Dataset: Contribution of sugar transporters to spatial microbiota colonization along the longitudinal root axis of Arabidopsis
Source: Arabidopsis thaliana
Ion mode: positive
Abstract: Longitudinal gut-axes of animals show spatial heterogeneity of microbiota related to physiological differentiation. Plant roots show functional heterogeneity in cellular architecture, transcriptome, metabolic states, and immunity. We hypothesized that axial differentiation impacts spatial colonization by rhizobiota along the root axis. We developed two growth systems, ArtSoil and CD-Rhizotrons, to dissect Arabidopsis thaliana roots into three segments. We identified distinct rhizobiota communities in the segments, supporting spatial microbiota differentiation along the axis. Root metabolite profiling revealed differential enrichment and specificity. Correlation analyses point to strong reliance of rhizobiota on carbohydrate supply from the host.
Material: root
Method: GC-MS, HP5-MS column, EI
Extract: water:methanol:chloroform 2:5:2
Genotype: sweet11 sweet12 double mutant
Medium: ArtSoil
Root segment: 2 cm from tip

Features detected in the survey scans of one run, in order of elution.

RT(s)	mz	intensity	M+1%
750	191.0	6.1e3	-
750	265.0	5.0e3	-
750	231.1	4.0e3	-
750	145.0	3.9e3	-
750	400.0	3.2e3	-
750	295.0	3.1e3	32
750	457.0	2.8e3	-
750	578.2	2.6e3	-
750	266.0	1.9e3	-
750	245.1	9.5e3	24
750	193.0	4.7e3	-
750	577.2	4.0e3	-
753	217.1	4.7e3	-
758	307.1	5.1e3	-
758	217.1	1.1e4	-
759	245.1	5.4e3	-
760	171.0	2.0e3	-
760	129.0	3.7e3	-
760	70.0	2.5e3	-
760	101.0	3.5e3	-
760	169.0	2.9e3	-
760	202.0	1.7e4	-
760	74.1	1.6e4	-
760	100.0	1.6e4	-
760	133.0	1.5e4	-
760	258.1	1.3e4	-
760	159.1	1.2e4	-
760	213.1	1.0e4	-
760	130.0	9.6e3	-
760	115.1	8.8e3	-
760	215.1	8.4e3	-
760	243.1	6.9e3	-
760	118.0	6.7e3	-
760	348.1	6.6e3	34
760	333.1	6.4e3	32
760	204.1	6.3e3	-
760	114.1	5.5e3	-
760	216.1	5.3e3	-
760	128.0	5.1e3	-
760	203.1	5.0e3	-
